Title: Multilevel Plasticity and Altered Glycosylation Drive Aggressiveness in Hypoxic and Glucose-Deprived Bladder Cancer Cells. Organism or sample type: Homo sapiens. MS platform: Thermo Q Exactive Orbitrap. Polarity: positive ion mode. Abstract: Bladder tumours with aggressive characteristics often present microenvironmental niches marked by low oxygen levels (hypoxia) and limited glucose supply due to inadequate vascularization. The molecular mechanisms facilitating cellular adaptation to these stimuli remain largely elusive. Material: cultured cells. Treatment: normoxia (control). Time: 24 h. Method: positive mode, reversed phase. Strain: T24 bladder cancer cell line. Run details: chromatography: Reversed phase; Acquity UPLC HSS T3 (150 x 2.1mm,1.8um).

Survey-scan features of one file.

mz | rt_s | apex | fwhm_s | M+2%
229.8929 | 134 | 5.3e4 | 14 | -
528.4982 | 134 | 4.6e4 | 9 | -
113.9599 | 135 | 1.3e5 | 30 | -
107.0729 | 135 | 8.9e4 | 9 | -
144.1747 | 135 | 7.2e4 | 14 | -
281.1648 | 135 | 5.3e4 | 15 | -
223.0937 | 136 | 1.8e5 | 15 | -
621.3178 | 136 | 6.3e4 | 8 | -
218.1386 | 138 | 1.8e5 | 17 | -
105.0703 | 138 | 1.4e5 | 215 | -
135.9804 | 138 | 1.4e5 | 15 | -
113.9324 | 138 | 1.4e5 | 18 | -
141.9646 | 138 | 1.0e5 | 221 | -
156.1383 | 138 | 6.8e4 | 37 | -
118.0864 | 138 | 5.6e4 | 15 | -
239.0677 | 139 | 1.0e5 | 19 | -
167.9819 | 139 | 6.5e4 | 26 | -
201.1121 | 139 | 6.1e4 | 17 | -
129.0542 | 139 | 5.1e4 | 24 | -
172.1120 | 141 | 2.8e5 | 12 | -
193.1436 | 141 | 1.3e5 | 13 | -
158.1176 | 141 | 1.0e5 | 10 | -
98.5157 | 141 | 7.1e4 | 6 | -
171.0917 | 141 | 7.0e4 | 10 | -
176.0318 | 141 | 6.7e4 | 64 | -
128.1434 | 141 | 5.4e4 | 13 | -
179.0718 | 141 | 5.0e4 | 20 | -
104.0091 | 141 | 4.2e4 | 9 | -
299.9130 | 143 | 1.2e5 | 205 | -
117.0912 | 143 | 8.3e4 | 28 | -
162.1276 | 143 | 7.0e4 | 18 | -
164.1070 | 143 | 6.2e4 | 20 | -
162.9736 | 143 | 5.7e4 | 14 | -
173.0784 | 143 | 5.7e4 | 15 | -
183.1379 | 143 | 5.4e4 | 9 | -
195.1379 | 143 | 5.1e4 | 20 | -
147.9705 | 143 | 4.7e4 | 9 | -
113.9600 | 144 | 1.4e5 | 33 | -
114.9612 | 144 | 9.7e4 | 233 | -
272.9194 | 144 | 5.4e4 | 14 | -
